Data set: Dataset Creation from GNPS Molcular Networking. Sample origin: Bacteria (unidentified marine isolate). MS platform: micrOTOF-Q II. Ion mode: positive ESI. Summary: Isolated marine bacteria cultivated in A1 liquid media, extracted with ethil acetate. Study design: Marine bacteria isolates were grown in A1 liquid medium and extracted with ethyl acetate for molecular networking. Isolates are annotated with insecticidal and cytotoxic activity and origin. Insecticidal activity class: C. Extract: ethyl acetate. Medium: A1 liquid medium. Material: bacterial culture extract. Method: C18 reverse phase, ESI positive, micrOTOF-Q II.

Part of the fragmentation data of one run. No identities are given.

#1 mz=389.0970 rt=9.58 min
strong (>30%): 107.0008 118.0613 130.0630 131.0625 132.0766 160.0696 387.1908
medium (5-30%): 96.0750 98.0001 108.0652 115.0518 117.0632 126.0330 144.0387 158.0610 159.0751 270.1068 283.1199 309.1172 311.0431 311.1556 325.1273 343.0883 344.1527 356.1212 369.1395 372.1292 373.1497

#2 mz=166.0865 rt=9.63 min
strong (>30%): 95.0569 97.0714 104.0485 109.0763 125.0700 138.0798
medium (5-30%): 83.0536 92.0444 94.0627 103.0564 106.9958 107.0581 111.0535 112.0442 115.0566 119.0524 122.0597 124.0539 133.0480 139.0821 140.0978 149.1206 164.1149
weak (<5%): 61.9123 97.0059 106.0402 151.0583

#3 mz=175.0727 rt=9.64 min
strong (>30%): 91.0529 103.0529 104.0509 130.0627
medium (5-30%): 102.0488 103.8768 105.0421 112.0147 113.0217 115.9739 119.0816 127.8460 127.9184 133.0609 147.0715 158.0498
weak (<5%): 102.9627 129.9751 132.1428

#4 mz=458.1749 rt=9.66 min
strong (>30%): 458.1771
medium (5-30%): 456.2002
weak (<5%): 108.0896 122.0701 130.0664 140.0877 280.1200 295.1297 296.1497 297.1266 299.1190 301.1161 322.1383 328.0782 329.1122 333.0830 343.0624 350.1063 351.0842 352.1334 392.2406 395.1127 415.1480 424.1774 439.1563 440.1808 441.1793 442.1350

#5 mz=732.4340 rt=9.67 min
strong (>30%): 732.4235
medium (5-30%): 136.1100 312.0957 316.1090 428.3208 714.4206 715.2733 715.4380 730.2102
weak (<5%): 274.1082 275.1101 315.1084 331.1223 339.0961 359.0766 362.1098 371.1379 386.1438 393.1643 394.1081 429.3249 431.1544 435.1591 439.1319 463.1864 490.1499 729.3649 730.4105

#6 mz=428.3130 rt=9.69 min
strong (>30%): 428.3139
medium (5-30%): 409.1360 410.3052 426.2903
weak (<5%): 98.0925 111.0478 114.0930 118.0599 133.0799 144.0850 272.0936 283.0705 286.1130 307.1165 309.1176 310.0972 316.1208 325.1094 326.1464 331.1107 342.2403 384.1599 387.1643 398.2968 410.1553 411.1342 411.3074 426.1335

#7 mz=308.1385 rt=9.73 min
strong (>30%): 129.0569 130.0633 133.0514 308.1369
medium (5-30%): 91.0502 102.0410 105.0494 128.0504 131.0678 156.0664 157.0542 161.0476
weak (<5%): 92.0529 106.9995 107.0662 115.0470 122.0450 132.0434 134.0842 158.0630 159.0632 174.1006 262.0910 263.1574 264.1296 272.0895 292.1187 306.1600

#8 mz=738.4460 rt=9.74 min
strong (>30%): 738.4386
weak (<5%): 303.1093 311.1231 323.1155 334.0314 343.1058 358.0766 372.1686 382.1191 385.1052 393.1685 400.1543 401.1083 404.2266 405.1173 406.8293 407.2379 412.3186 413.1665 414.2440 420.1746 428.1073 430.3220 443.1754 463.1751 600.2282 736.3005 736.4465

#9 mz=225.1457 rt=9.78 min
strong (>30%): 115.0511 154.0646 155.0701 181.0823 182.0830
medium (5-30%): 102.0404 103.0493 105.0568 109.1055 113.0386 114.0464 116.0555 117.0502 118.0585 121.0750 127.0484 128.0555 129.0588 130.0655 140.0492 141.0599 142.0697 183.0870
weak (<5%): 91.0473 120.0669 122.0781 132.0635 135.0920

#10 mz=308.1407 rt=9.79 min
strong (>30%): 129.0566 130.0634 133.0515 308.1375
medium (5-30%): 91.0524 102.0498 103.0637 105.0676 106.0626 107.0637 110.0367 120.0445 131.0718 157.0600 158.0572 161.0432 252.0761 254.0835 259.0937 263.1120 268.0258 274.0342 288.1516 290.1404 292.0569 293.0819 306.1025
weak (<5%): 196.1547

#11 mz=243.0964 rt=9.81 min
strong (>30%): 103.0517 116.0484
medium (5-30%): 91.0502 102.0448 104.0506 117.0529 118.0645 128.0482 130.0602 145.0749 172.0906
weak (<5%): 105.0541 119.0633 129.0528 134.0584 143.0581 157.0694 170.0716 216.0780

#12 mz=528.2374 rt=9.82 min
strong (>30%): 130.0639 286.1544
medium (5-30%): 131.0653 172.0883 243.0889 287.1590
weak (<5%): 103.0522 132.0811 216.0812 284.1499

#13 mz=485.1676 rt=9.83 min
strong (>30%): 103.0523 130.0610 145.0784 172.0895 243.0911
medium (5-30%): 104.0554 116.0504 117.0506 118.0667 122.0673 131.0692 157.0575 170.0680 173.0902 198.0699 199.0950 216.0806 217.0812 244.0893 309.1209 398.3398 483.1771
weak (<5%): 144.0725 146.0889 225.0793 291.1257 310.1030 448.2162

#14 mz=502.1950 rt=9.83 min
strong (>30%): 172.0970 243.0872
medium (5-30%): 103.0570 107.0677 118.0587 121.0608 130.0623 145.0763 157.0585 174.1051 198.0709 200.0770 216.0809 267.1087 301.1206 303.1201 339.0714 346.0977 360.1281 374.0606 389.1214 470.1951 484.1597 499.2933 500.2696
weak (<5%): 108.0495 383.1082 487.1277

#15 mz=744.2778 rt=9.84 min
strong (>30%): 150.0619 163.0958 258.0883 292.0456 293.0991 312.1102 316.1190 347.1501 383.0990 402.1728 411.1466 426.2995 427.1836 428.1560 430.1028 457.1376 459.1104 460.1201 463.1691 471.2083 487.1859 504.1816 505.7112 532.3146 534.1920 568.5287 592.1680 732.5042

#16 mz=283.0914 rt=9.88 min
strong (>30%): 123.0891 283.0944
medium (5-30%): 95.0578 103.0512 106.9944 130.0616 281.0865
weak (<5%): 91.0435 92.9847 94.0622 102.0475 106.0488 107.0536 108.0007 110.0797 117.0538 118.0553 124.0874 127.0513 128.0549 131.0662 143.0662 223.0966 265.1542 266.0624 267.1098 268.0858 269.0560

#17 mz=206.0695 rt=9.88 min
strong (>30%): 105.0241 106.9960 107.0673 108.0423 111.0391 114.0294 116.0548 118.0629 129.0659
medium (5-30%): 90.9762 92.9069 93.0543 104.0480 107.8957 109.0207 109.1441 115.0546 117.0719 118.9892 120.0804 123.0895 130.0837 131.0617 134.0573 135.1080 149.1137

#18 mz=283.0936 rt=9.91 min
strong (>30%): 123.0898 283.0930
medium (5-30%): 95.0564
weak (<5%): 81.0279 91.0553 92.0540 96.0599 103.0511 106.9980 109.0692 116.0495 118.0675 122.9950 124.0938 130.0625 204.1222 267.1089 281.0849

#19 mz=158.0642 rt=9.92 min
strong (>30%): 102.0486 130.0630 131.0752
medium (5-30%): 104.0227 115.0660 129.0549 143.0664

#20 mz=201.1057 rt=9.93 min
strong (>30%): 103.0496 107.0512 108.0641 112.0199 125.0695 146.0562
medium (5-30%): 91.0440 92.0415 104.0529 106.9750 110.0577 111.0023 112.1199 114.0862 115.0716 117.0511 118.0557 128.0996 136.0569 139.0370 145.0636 147.0814 154.0675 156.0718 157.0761 185.0750
weak (<5%): 130.9597 169.1934

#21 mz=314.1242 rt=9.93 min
strong (>30%): 314.1268
medium (5-30%): 130.0627 294.1265 296.1244 312.1221
weak (<5%): 78.9807 91.0479 105.0433 107.0533 110.0662 118.0595 120.0745 136.0616 138.0765 144.0819 146.0724 154.0556 155.0603 156.0745 181.0705 182.0807 267.1208 281.1100 284.1342 286.1341 288.1459 291.0795 298.0701

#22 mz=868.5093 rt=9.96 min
strong (>30%): 88.8727 122.0902 138.0567 145.1027 275.0413 284.1950 302.0823 306.1442 312.1325 314.1187 381.2003 392.2419 429.3255 438.1479 443.1317 471.2049 485.1203 490.2728 498.1495 500.1432 510.2458 535.2369 587.2050 600.2162 622.9478 691.5335 851.4961 855.5048

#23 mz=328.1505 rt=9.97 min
strong (>30%): 106.0599 109.0621 114.0915 118.0645 130.0587 131.0639 132.0829 270.0998 274.1100 283.0868 287.1165 296.1080 309.1460 310.1464 312.1266 326.1850
medium (5-30%): 105.0625 107.0767 111.0489 115.0518 121.0516 266.1185 277.1927 279.1121 284.1071 294.1120 311.1163 313.1335

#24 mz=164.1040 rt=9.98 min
strong (>30%): 91.0476 105.0679 118.0309 122.0578
medium (5-30%): 93.0559 95.0324 103.9209 125.0758
weak (<5%): 102.9906 104.1419 104.9814

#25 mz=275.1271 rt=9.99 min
strong (>30%): 130.0638 146.0047 255.0929 256.1001 257.1088
medium (5-30%): 95.9955 103.0506 104.0460 106.0572 106.9937 107.0449 108.0131 114.0352 115.0480 116.0470 117.0577 120.0056 128.0552 129.0474 132.0579 143.0689 147.0080 175.0085 229.0421 258.1195 259.1148 273.1019 275.1261

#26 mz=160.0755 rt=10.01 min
strong (>30%): 103.0457 113.0445 115.0492 116.0459 130.0665 131.0667
medium (5-30%): 117.0640 130.9579 132.0956

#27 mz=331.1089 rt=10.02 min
strong (>30%): 331.1081
medium (5-30%): 130.0643 158.0627
weak (<5%): 95.0554 103.0472 107.0601 111.0441 116.0452 117.0572 118.0668 121.0685 131.0643 132.0512 134.0552 146.0556 159.0594 268.1602 270.1062 273.0952 286.1923 293.1334 294.1405 302.1061 303.1113 314.1792 315.1711 316.1054 329.1590

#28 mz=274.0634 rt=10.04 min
strong (>30%): 115.0541 146.0012 255.0964 256.0967 257.1080
medium (5-30%): 91.0502 103.0583 104.0471 107.9990 108.0614 109.0565 114.0256 116.0649 121.0089 123.0057 126.0468 130.0645 132.0681 141.0547 147.0184 154.0686 156.0661 158.0857 173.0229 182.1120 254.1031 258.1060 272.1068

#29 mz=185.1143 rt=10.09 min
strong (>30%): 93.0636 95.0634 108.9846 115.0540 117.0542 121.0703 126.0356 129.0691 132.9576 156.0632 183.1027
medium (5-30%): 106.9217 107.0174 113.0525 114.8966 123.9944 139.0561

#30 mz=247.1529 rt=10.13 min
strong (>30%): 103.0516 120.0794
medium (5-30%): 91.0496 104.0555 105.0684 113.0337 121.0823
weak (<5%): 100.0713 102.0442 114.0322 115.0506 117.0609 118.0674 119.0720 130.0597 174.1315

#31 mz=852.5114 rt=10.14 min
strong (>30%): 852.5056
medium (5-30%): 601.2986
weak (<5%): 104.0469 280.1450 282.1570 285.1429 299.0789 308.1915 332.1643 338.1151 417.1312 419.1936 448.3427 456.1388 458.1803 483.0897 486.1255 488.1605 491.1358 510.1878 527.3634 537.1223 567.0447 579.1746 582.3173 607.1236 609.1904 628.3452

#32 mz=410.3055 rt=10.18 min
strong (>30%): 410.3040
medium (5-30%): 98.0921
weak (<5%): 105.0685 126.1283 130.0582 131.0646 132.0363 143.0829 259.0909 261.0965 263.1497 270.0782 275.1031 285.1219 292.0894 293.1225 299.1304 302.1017 308.1238 326.0869 352.2567 364.1694 392.1470 393.2237 394.2469 395.2619 408.1757 408.2770

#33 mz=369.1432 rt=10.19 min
strong (>30%): 367.1722 369.1451
medium (5-30%): 101.0463 103.0298 105.0650 106.0615 106.9958 123.0582 130.0621 248.0735 249.1020 257.0382 264.0792 273.0876 288.1373 304.1212 305.1285 306.1019 308.1180 311.0926 322.1480 323.1249 331.0981 349.1840 350.1270 351.1109 352.1492 353.1874

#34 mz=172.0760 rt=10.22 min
strong (>30%): 102.0436 103.0474 129.0536
medium (5-30%): 104.0590 115.0565 116.0534 128.0506 130.0641 131.0631 133.0448 144.0860 172.0742
weak (<5%): 101.0308 105.0568 107.0575 112.0189 117.0652 127.0511 135.0547 143.0749

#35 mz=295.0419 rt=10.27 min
strong (>30%): 107.0031 109.0762 110.0720 120.0472 275.0842 293.0988
medium (5-30%): 95.0499 100.0802 104.0484 105.0600 108.0913 111.0891 115.0692 116.0517 122.0529 128.0446 129.0205 130.0715 141.0480 158.0533 170.0805 181.1810 257.0975 277.1061 278.1507 279.0864 279.1530 288.1885

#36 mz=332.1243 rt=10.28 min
strong (>30%): 332.1220
medium (5-30%): 123.0756 130.0636 131.0686 257.1000 258.1137 330.1351
weak (<5%): 103.0453 105.0696 117.0575 121.0271 135.0526 158.0564 256.1213 260.1155 270.0914 271.0982 272.1117 273.1124 277.0467 289.1028 296.1090 297.1699 302.1534 313.1309 314.1195 315.1268 315.2541

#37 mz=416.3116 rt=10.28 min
strong (>30%): 416.3129
medium (5-30%): 98.0922 414.3325
weak (<5%): 91.0495 92.0458 99.0975 108.0364 112.0386 118.0625 130.0652 257.1239 267.1362 275.0971 283.1993 295.0963 297.1781 302.1216 326.1240 328.2668 342.2824 344.2932 380.1702 396.1188 397.1500 397.2866 398.1295 414.1561 414.7137

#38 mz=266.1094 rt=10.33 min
strong (>30%): 108.0433 117.0541 121.0503
medium (5-30%): 93.0447 94.0351 96.0698 103.0462 107.0527 109.0681 110.0569 113.9615 115.0547 116.0600 119.0255 122.0492 124.0474 125.0043 130.0748 131.0759 132.0733 133.0548 134.0475 135.0484 143.0712 148.0688 158.0795 180.0189 264.1303

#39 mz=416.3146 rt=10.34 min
strong (>30%): 414.3334 416.3133
medium (5-30%): 98.0954
weak (<5%): 99.0917 105.0592 126.0667 126.1175 127.0491 271.1074 272.0982 285.1176 288.1257 291.0994 296.1105 298.1301 302.1148 320.1336 342.0864 342.2900 355.2094 379.1867 381.1626 398.1633 399.0964 399.2277 400.1661 414.0298 414.1572

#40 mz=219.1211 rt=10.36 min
strong (>30%): 95.0634 102.0378 103.0507 104.0470 110.0293 116.0474 117.0536 118.0621 120.0448 128.0520 130.0620 131.0598 132.0443 137.1115 142.0919 146.0562
medium (5-30%): 105.0599 106.0135 114.0248 115.0499 129.0719 137.9812 143.9913

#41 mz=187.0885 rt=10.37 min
strong (>30%): 91.0497 115.0514 117.0565 119.0465 120.0425 187.0901
medium (5-30%): 89.0337 90.0391 103.0489 104.0497 105.0452 107.0503 108.0502 111.0560 116.0481 118.0497 121.0443 126.0374 129.0445 130.0582 130.1547 131.0625 132.0471 133.0629 146.0634 159.0909 160.0750 169.0830

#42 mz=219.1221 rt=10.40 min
strong (>30%): 100.0702 102.0350 106.0688 110.0535 114.0328 114.0897 115.0471 131.0519 132.0542 142.0823 149.0727 157.8337
medium (5-30%): 100.0042 105.0637 121.0807 128.0487 130.9494
weak (<5%): 90.9493

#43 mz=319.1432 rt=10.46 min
strong (>30%): 130.0638 158.0606 319.1421
medium (5-30%): 131.0678 159.0679
weak (<5%): 103.0521 144.0809

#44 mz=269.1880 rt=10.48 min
strong (>30%): 108.0695 121.0762 122.0825 123.0891 133.0722 135.0908 253.0948
medium (5-30%): 90.0387 91.0486 92.0522 104.0469 104.9940 106.9951 107.0479 109.0714 110.1000 115.0355 116.0571 128.0586 130.0607 134.0607 140.0499 147.0909 149.1013 151.0291 154.0696 251.1696 267.2040

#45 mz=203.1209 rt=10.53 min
strong (>30%): 115.0545 117.0601 144.0805
medium (5-30%): 89.0351 91.0498 102.0426 103.0499 116.0565 118.0612 127.0589 128.0530 142.0613 143.0714 145.0834
weak (<5%): 90.0387 104.0478 123.0641 129.0576 146.0542 155.0717

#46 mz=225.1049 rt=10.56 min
strong (>30%): 103.0546 104.0451 129.0668 140.0779 152.0644 153.0592
medium (5-30%): 91.0516 92.0517 96.0486 100.1040 102.0629 111.0858 113.0456 115.0457 116.0480 121.0743 128.0934 130.0495 132.0380 141.1050 154.0785 156.0425 160.0272 167.0542 170.0993 180.0901 182.0754 225.1057

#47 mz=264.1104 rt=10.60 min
strong (>30%): 103.0507 104.0572 115.0472 130.0657 246.0980 264.1104
medium (5-30%): 97.0069 99.0270 105.0618 109.0262 110.0013 111.0178 112.0229 113.0259 116.0632 117.0660 121.0232 126.0361 129.0653 131.0641 138.0367 142.0302 147.0230 167.0831 215.0724 247.0987 248.0947 262.1061

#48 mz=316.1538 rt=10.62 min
strong (>30%): 120.0418 130.0644 298.1537
medium (5-30%): 92.0497 95.0557 98.0898 100.0742 103.0533 104.0450 106.0646 110.0605 118.0678 119.0671 121.0441 122.0879 126.0389 131.0655 132.0444 144.0457 146.0645 148.0804 157.0749 169.0762 250.1169 270.1625 271.1662 299.1538 314.1509

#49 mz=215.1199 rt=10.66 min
strong (>30%): 107.0510 115.0527 121.0739 139.0853
medium (5-30%): 91.0474 93.0443 94.0617 103.0514 104.0524 105.0451 106.0653 108.0581 116.0576 117.0603 119.0489 122.0796 127.0456 128.0580 130.0636 132.0535 215.1169
weak (<5%): 109.0650 120.0706 131.0506 144.0592 145.0688 155.0631 162.0921

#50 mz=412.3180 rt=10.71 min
strong (>30%): 412.3188
medium (5-30%): 98.0939 410.3022
weak (<5%): 97.0670 99.0933 100.0688 103.0595 105.0619 107.0571 118.0628 123.0892 278.0974 307.1155 322.1557 327.1068 339.1373 341.3004 351.1112 368.2892 369.2970 377.1912 384.3183 393.1882 395.1149 396.1336 396.2800 397.2700 410.1422

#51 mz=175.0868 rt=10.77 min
strong (>30%): 100.0729
medium (5-30%): 91.0468 101.0750 104.0443 105.0399 107.0466 117.0665 118.0582 130.0643 131.0576 160.0653 175.0872
weak (<5%): 89.0419 103.0439 106.0356 108.0489 116.0492 120.0488 122.0528 132.0719 133.0682 135.0483 145.0699 147.0971 149.0662 173.1182
